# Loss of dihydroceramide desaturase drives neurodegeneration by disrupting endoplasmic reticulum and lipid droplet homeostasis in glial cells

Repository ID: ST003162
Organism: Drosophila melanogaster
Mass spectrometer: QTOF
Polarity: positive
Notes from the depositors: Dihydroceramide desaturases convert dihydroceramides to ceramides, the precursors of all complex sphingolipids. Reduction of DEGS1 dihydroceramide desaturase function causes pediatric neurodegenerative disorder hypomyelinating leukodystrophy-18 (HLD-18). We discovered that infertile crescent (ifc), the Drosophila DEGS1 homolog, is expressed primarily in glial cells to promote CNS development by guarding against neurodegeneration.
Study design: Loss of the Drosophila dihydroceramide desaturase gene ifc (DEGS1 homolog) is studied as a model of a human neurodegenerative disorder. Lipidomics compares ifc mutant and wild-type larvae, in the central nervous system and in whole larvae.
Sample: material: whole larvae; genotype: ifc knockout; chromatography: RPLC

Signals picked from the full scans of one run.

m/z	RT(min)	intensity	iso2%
1242.507	1.06	7.1e3	-
1242.177	1.06	7.0e3	-
1260.285	1.06	6.3e3	-
931.881	1.06	5.8e3	-
1018.415	1.06	5.5e3	-
1120.260	1.06	4.9e3	-
1009.982	1.06	4.8e3	-
1018.508	1.06	4.7e3	-
1234.535	1.06	4.4e3	-
1119.959	1.06	3.7e3	-
1233.638	1.06	3.7e3	-
1229.134	1.06	3.7e3	-
1054.615	1.06	3.6e3	-
1059.254	1.06	3.5e3	-
1241.958	1.06	3.5e3	-
1056.684	1.06	3.2e3	-
1260.093	1.06	3.0e3	-
1123.690	1.06	2.8e3	-
1233.550	1.06	2.8e3	-
1242.839	1.06	2.8e3	-
1262.184	1.06	2.5e3	-
1016.960	1.07	9.6e3	-
1165.056	1.07	7.4e3	-
1118.557	1.07	7.4e3	-
1242.060	1.07	6.5e3	-
1110.681	1.07	6.2e3	-
1110.580	1.07	6.1e3	-
931.963	1.07	6.0e3	-
1549.407	1.07	5.8e3	-
1056.189	1.07	5.7e3	-
1231.084	1.07	5.5e3	-
1009.890	1.07	5.2e3	-
1177.060	1.07	4.8e3	-
1137.357	1.07	4.8e3	-
1117.755	1.07	4.6e3	-
1549.743	1.07	4.4e3	-
1119.857	1.07	4.3e3	-
1164.680	1.07	4.2e3	-
1233.754	1.07	4.1e3	-
1120.055	1.07	4.1e3	-
1018.143	1.07	3.9e3	-
1158.306	1.07	3.7e3	-
1247.279	1.07	3.7e3	-
1397.321	1.07	3.4e3	-
1035.606	1.07	3.3e3	-
1059.162	1.07	3.0e3	-
1123.590	1.07	2.9e3	-
1397.694	1.07	2.9e3	-
1327.201	1.07	2.8e3	-
1388.712	1.07	2.8e3	-
1161.680	1.07	2.7e3	-
1324.484	1.07	2.4e3	-
1231.306	1.07	2.4e3	-
1327.922	1.08	9.9e3	-
1110.780	1.08	8.6e3	-
1117.857	1.08	8.5e3	-
1016.325	1.08	8.3e3	-
1110.880	1.08	8.2e3	-
1331.501	1.08	7.8e3	-
1033.498	1.08	6.9e3	-
1158.429	1.08	6.8e3	-
1158.679	1.08	6.7e3	-
1230.752	1.08	6.3e3	-
1331.641	1.08	6.2e3	-
1018.692	1.08	5.7e3	-
1167.805	1.08	5.6e3	-
1264.462	1.08	5.5e3	-
1009.801	1.08	5.4e3	-
1324.202	1.08	5.4e3	-
1018.598	1.08	5.3e3	-
1176.727	1.08	5.1e3	-
1107.777	1.08	5.0e3	-
1164.807	1.08	5.0e3	-
1167.678	1.08	4.7e3	-
1161.807	1.08	4.7e3	-
1331.776	1.08	4.6e3	-
1118.657	1.08	4.5e3	-
1018.785	1.08	4.5e3	-
1334.636	1.08	4.4e3	-
1016.235	1.08	4.3e3	-
1230.527	1.08	4.3e3	-
1323.809	1.08	4.3e3	-
1165.431	1.08	4.3e3	-
1334.347	1.08	4.1e3	-
1165.556	1.08	3.9e3	-
1120.156	1.08	3.9e3	-
1110.482	1.08	3.8e3	-
1553.235	1.08	3.8e3	-
1324.342	1.08	3.8e3	-
1327.637	1.08	3.6e3	-
1388.223	1.08	3.6e3	-
1009.711	1.08	3.5e3	-
1334.777	1.08	3.4e3	-
1059.060	1.08	3.1e3	-
1007.439	1.08	3.0e3	-
1117.956	1.09	1.0e4	-
1161.933	1.09	9.8e3	-
1033.162	1.09	9.0e3	-
1162.809	1.09	8.4e3	-
1164.931	1.09	7.0e3	-
